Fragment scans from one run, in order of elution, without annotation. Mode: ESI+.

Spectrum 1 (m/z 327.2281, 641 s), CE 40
++++ over 50%: 327.2269
+ up to 4%: 60.9583 89.0600 133.0863 300.9530 310.3109 313.2041

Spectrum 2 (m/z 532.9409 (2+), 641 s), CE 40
++++ over 50%: 378.2888
+++ 15 to 50%: 112.0284 341.2362 378.7910
++ 4 to 15%: 90.9771 95.0860 131.0016 149.0122 223.0491 245.1586 323.2258 359.2466 415.2719 459.2007 465.2499
+ up to 4%: 81.0705 85.1018 103.0230 109.1014 198.9894 214.9360 221.1148 329.2418 342.2392 353.7860 355.2504 379.2911 398.8019

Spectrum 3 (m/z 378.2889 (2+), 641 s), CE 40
++++ over 50%: 378.2885
+++ 15 to 50%: 112.0284 341.2361
++ 4 to 15%: 56.9655 57.0706 71.0862 85.1017 95.0860 131.0016 149.0121 223.0490 245.1587 323.2257 350.2904 359.2469 368.3011 396.2964
+ up to 4%: 67.0548 69.0706 81.0705 109.1017 245.6604 324.2292 341.3035 342.2395 348.2750 398.8022 415.2722

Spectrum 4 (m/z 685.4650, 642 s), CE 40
++++ over 50%: 216.0598 327.2269
+++ 15 to 50%: 90.9771 216.0339 300.9438 300.9807 421.1346

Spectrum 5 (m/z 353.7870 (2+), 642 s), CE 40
++++ over 50%: 353.7863
+++ 15 to 50%: 56.9655 57.0707 131.0016 149.0122 220.6562 341.2363 366.2677
++ 4 to 15%: 69.0705 71.0862 81.0704 83.0860 85.1017 95.0858 97.1016 112.9913 174.6325 183.6379 310.3105 323.2256 339.2207 348.2573 359.2467 364.2529 367.2708 440.3048
+ up to 4%: 100.9913 109.1016

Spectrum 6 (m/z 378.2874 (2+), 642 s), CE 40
++++ over 50%: 378.2883
+++ 15 to 50%: 112.0284 341.2361
++ 4 to 15%: 56.9656 57.0707 71.0862 95.0860 131.0016 149.0122 223.0492 245.1588 323.2254 348.2743 350.2905 359.2473 368.3008 396.2952
+ up to 4%: 67.0548 69.0705 81.0704 85.1017 112.9915 300.9657 342.2390 351.2924 364.2523 369.3031 415.2737

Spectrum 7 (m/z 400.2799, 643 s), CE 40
++++ over 50%: 90.9771 332.2924
++ 4 to 15%: 333.2962
+ up to 4%: 215.9189 215.9392 215.9595 300.9757

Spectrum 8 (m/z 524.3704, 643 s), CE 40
++++ over 50%: 104.1073 184.0735 524.3708
+++ 15 to 50%: 86.0970 125.0001
++ 4 to 15%: 60.0815 71.0736 506.3603
+ up to 4%: 57.0707 71.0863 98.9845 232.9282 237.1700 258.1104 300.9742 341.3037 370.3005 399.2945 457.1882

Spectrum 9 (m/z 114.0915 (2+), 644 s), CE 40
++++ over 50%: 114.0915
+++ 15 to 50%: 62.4768 62.4799

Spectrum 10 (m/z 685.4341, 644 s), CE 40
++++ over 50%: 685.4419
+ up to 4%: 300.9437 300.9873 327.2259 421.1353

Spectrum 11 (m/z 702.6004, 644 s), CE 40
++++ over 50%: 90.9773 184.0735 366.2675 393.2961 394.2617
+++ 15 to 50%: 84.9602 86.0968 158.9643 226.9527 300.9421 300.9859 348.2578 362.9270
++ 4 to 15%: 125.0002 158.8767 347.3323 676.0832

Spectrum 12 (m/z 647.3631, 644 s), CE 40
++++ over 50%: 647.3629
+ up to 4%: 71.9260 71.9312 300.9434 300.9868 335.1672 632.3430

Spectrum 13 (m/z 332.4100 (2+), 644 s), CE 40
++++ over 50%: 215.5551 215.9295
+++ 15 to 50%: 215.9095 215.9502 300.9533

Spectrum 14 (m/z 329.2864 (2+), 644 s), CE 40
++++ over 50%: 183.6378 329.2833
+++ 15 to 50%: 174.6325 192.6432
++ 4 to 15%: 56.9656 175.1339 184.1395 190.6456 193.1452
+ up to 4%: 55.0548 57.0704 69.0703 108.5489 115.5566 134.5835 143.5881 191.1477 195.1458 199.6510 201.6483 215.6188 217.9470 217.9714 266.1423 268.1587 297.0458 349.7969 366.2673

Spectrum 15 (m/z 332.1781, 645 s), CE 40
++++ over 50%: 216.0968
+++ 15 to 50%: 216.1234 300.9474

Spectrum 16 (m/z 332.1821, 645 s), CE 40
++++ over 50%: 300.9481 300.9815

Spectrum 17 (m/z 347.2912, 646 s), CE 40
++++ over 50%: 347.2924
++ 4 to 15%: 300.9735
+ up to 4%: 56.9656 64.9780 80.9483 96.9837 97.0085 109.9917 119.0147 123.0438 170.0218 278.8912 288.3549

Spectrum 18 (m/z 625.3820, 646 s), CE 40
++++ over 50%: 57.0706 345.0685 401.1309 513.2561 569.3182
+++ 15 to 50%: 457.1943
++ 4 to 15%: 147.1162 217.0472 269.0364 300.9498 316.2332 316.3183 346.0718 470.8844 514.2628 570.3182 625.3910
+ up to 4%: 57.0265 67.0549 91.0546 95.0861 233.0371 251.0249 313.2041 319.1963 337.2042 402.1331 471.3858

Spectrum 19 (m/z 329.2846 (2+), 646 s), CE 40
++++ over 50%: 183.6378 329.2834
+++ 15 to 50%: 174.6325 192.6431
++ 4 to 15%: 56.9656 175.1342 184.1395 190.6457 193.1447
+ up to 4%: 55.0547 57.0706 69.0701 83.0859 94.5338 115.5565 122.5648 127.5750 134.5826 143.5876 148.5982 191.1474 195.1458 199.6509 201.6488 268.1573 300.9685 349.7962 366.2687

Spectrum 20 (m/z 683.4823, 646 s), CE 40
++++ over 50%: 615.4984
+++ 15 to 50%: 300.9429 300.9897
++ 4 to 15%: 56.9803 90.9771 92.9234 126.9347 272.2878 435.9294 616.5014

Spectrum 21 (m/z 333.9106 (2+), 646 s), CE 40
++++ over 50%: 215.5372
+++ 15 to 50%: 109.9065 205.1750 215.5033 215.5756 215.6063 221.6661 221.6873 244.0014 300.9427 300.9824 406.1603 628.8231

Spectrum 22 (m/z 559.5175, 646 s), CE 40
++++ over 50%: 559.5175
+ up to 4%: 300.9539

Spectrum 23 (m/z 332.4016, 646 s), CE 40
++++ over 50%: 214.7089
+++ 15 to 50%: 300.9639

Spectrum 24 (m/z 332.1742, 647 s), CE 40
++++ over 50%: 300.9595

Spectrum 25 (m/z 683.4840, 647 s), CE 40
++++ over 50%: 615.4969
+++ 15 to 50%: 300.9789
++ 4 to 15%: 90.9767 300.9368 616.4906 663.7394

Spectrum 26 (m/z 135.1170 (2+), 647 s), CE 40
++++ over 50%: 62.4709 70.9810 84.9602
+++ 15 to 50%: 50.4265 56.9655 71.9524 88.9912 104.9483 106.9645 126.7461 129.0813 135.1173 158.6955 163.2213 246.1893

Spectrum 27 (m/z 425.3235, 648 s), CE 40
++++ over 50%: 425.3235
+ up to 4%: 90.9772 95.0860 217.9437 217.9659 220.9346 288.9221 300.9810 348.2576 366.2693 394.2622

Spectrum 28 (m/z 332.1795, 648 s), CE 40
++++ over 50%: 216.0809
+++ 15 to 50%: 300.9475
++ 4 to 15%: 104.0340

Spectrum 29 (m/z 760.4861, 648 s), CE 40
++++ over 50%: 437.2040 760.4854
+++ 15 to 50%: 124.9377
++ 4 to 15%: 142.9481 184.0735 430.2091 438.2076
+ up to 4%: 86.0970 125.0001 176.9929 185.0772 186.0789 198.9744 300.9839 346.2712 448.2180 455.2149 461.2045

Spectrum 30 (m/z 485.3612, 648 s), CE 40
++++ over 50%: 485.3602
+ up to 4%: 53.9267 53.9300 90.9770 290.7431 300.9510 329.7859 330.2868

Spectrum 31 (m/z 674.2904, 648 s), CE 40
++++ over 50%: 674.2938
+++ 15 to 50%: 184.0743 300.9410 300.9850
++ 4 to 15%: 126.8787 329.7227 586.6088

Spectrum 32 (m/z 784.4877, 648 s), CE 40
++++ over 50%: 184.0733
+++ 15 to 50%: 86.0970 125.0000
++ 4 to 15%: 124.9377 185.0771
+ up to 4%: 60.0816 71.0737 87.1002 98.9847 104.1073 142.9483 186.0779 461.2039

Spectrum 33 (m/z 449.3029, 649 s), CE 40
++++ over 50%: 449.2977
+++ 15 to 50%: 90.9772 381.2977
++ 4 to 15%: 300.9595
+ up to 4%: 54.0028 111.1162 189.0523 248.8266 313.2080 337.2111 338.2148 382.2987 405.3076

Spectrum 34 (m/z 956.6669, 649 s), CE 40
++++ over 50%: 300.9568 647.3662
+++ 15 to 50%: 163.1736 301.0118 592.3950 710.5621

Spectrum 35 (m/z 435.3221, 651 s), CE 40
++++ over 50%: 213.8145
+++ 15 to 50%: 213.7885 300.9763

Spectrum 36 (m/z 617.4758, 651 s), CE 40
++++ over 50%: 300.9739
+++ 15 to 50%: 67.0550 81.0704

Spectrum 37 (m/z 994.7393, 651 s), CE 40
++++ over 50%: 685.4377
+++ 15 to 50%: 300.9741
++ 4 to 15%: 265.3350 541.5386 582.8835 709.5113

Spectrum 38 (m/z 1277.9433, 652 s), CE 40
++++ over 50%: 685.4350
+++ 15 to 50%: 615.4948
++ 4 to 15%: 686.4357
+ up to 4%: 300.9758 616.4999 726.4584 896.1782

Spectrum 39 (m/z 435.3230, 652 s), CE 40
++++ over 50%: 217.0210
+++ 15 to 50%: 90.9767

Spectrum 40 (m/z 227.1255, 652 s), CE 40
++++ over 50%: 90.9770
+++ 15 to 50%: 158.9642
+ up to 4%: 214.1930 227.1217

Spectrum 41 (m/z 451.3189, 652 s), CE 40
++++ over 50%: 451.3140
+++ 15 to 50%: 419.3282
++ 4 to 15%: 90.9771 215.0246 315.2271
+ up to 4%: 64.9778 95.9799 109.1013 109.1204 109.9932 158.9629 212.1629 214.9999 300.9525 316.2270 383.2152 383.2884 420.3273 433.3051 437.3366

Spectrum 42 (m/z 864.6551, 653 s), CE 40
++++ over 50%: 864.6550
++ 4 to 15%: 300.9489
+ up to 4%: 86.0972 96.0682 96.0754 161.8436 184.0748 285.2618 300.9909 320.2690 500.3177 709.5072 709.6246

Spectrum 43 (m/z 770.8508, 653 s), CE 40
++++ over 50%: 184.0737
+++ 15 to 50%: 86.0970 125.0001
++ 4 to 15%: 90.9772
+ up to 4%: 55.0552 60.0815 67.0549 69.0706 71.0736 71.0861 81.0705 95.0860 98.9846 109.1016 158.9650 185.0774 215.0941 226.9530 262.2532 300.9760 337.3235 362.9270 378.2086 433.2322 434.2345 457.2310 458.2346 459.2418

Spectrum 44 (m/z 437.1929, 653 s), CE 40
++++ over 50%: 437.1919
++ 4 to 15%: 301.2108
+ up to 4%: 64.9779 90.9771 124.9374 300.8961 300.9381 300.9807 301.1753 303.1207 369.1991

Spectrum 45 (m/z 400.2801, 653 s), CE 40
++++ over 50%: 90.9771
+++ 15 to 50%: 300.9547 332.2926
++ 4 to 15%: 64.9781 85.0274 128.9534 135.0025 163.0758 369.7143

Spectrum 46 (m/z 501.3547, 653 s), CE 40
++++ over 50%: 375.2870
+++ 15 to 50%: 90.9772
++ 4 to 15%: 158.9642 226.9524 228.9555 300.9461 300.9886
+ up to 4%: 67.0549 80.8950 86.0966 135.9157 160.9686 295.8363 317.9627 350.2357 357.2743 375.2307 375.3329 375.3425 376.2887 472.2203 488.9417

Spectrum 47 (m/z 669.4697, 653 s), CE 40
++++ over 50%: 669.4670
++ 4 to 15%: 215.8022 215.8292
+ up to 4%: 62.9969 81.0703 94.9324 300.9591 317.2050 333.2029 339.1532 610.0782

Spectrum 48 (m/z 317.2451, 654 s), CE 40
++++ over 50%: 317.2446
+++ 15 to 50%: 300.9548
++ 4 to 15%: 90.9765 109.1017 170.0000 211.0213 285.0578 285.0934 285.2975

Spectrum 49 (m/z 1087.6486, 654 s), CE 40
++++ over 50%: 1087.6470
+++ 15 to 50%: 219.1747
++ 4 to 15%: 163.1121 203.1430 216.0950
+ up to 4%: 92.0350 105.0700 120.8433 120.8540 147.0806 149.0600 216.1208 219.1501 220.1774 242.2782 300.9427 300.9794 647.3588 865.5292

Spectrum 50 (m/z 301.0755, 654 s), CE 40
++++ over 50%: 301.0781
++ 4 to 15%: 189.0169 216.1091 245.0785
+ up to 4%: 95.0859 171.0058 216.0732 216.1471 227.0525 269.0999 284.9886

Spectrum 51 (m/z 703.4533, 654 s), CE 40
++++ over 50%: 703.4465
++ 4 to 15%: 226.9517 300.9579
+ up to 4%: 90.9771 95.0487 107.0854 119.0846 135.0797 158.9635 184.0731 195.9203 201.7630 209.7964 240.9828 263.1254 301.1154 362.9244 419.1802 447.9822 569.3761

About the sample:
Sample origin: Triticum aestivum
Instrument: Thermo Q Exactive HF-X Orbitrap
Material: grain
Method: positive polarity, C18
Strain: Zhengmai 7698
Extract: 80% methanol
Sample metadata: sample source: wheat grains; cultivar: ZM7698
Title: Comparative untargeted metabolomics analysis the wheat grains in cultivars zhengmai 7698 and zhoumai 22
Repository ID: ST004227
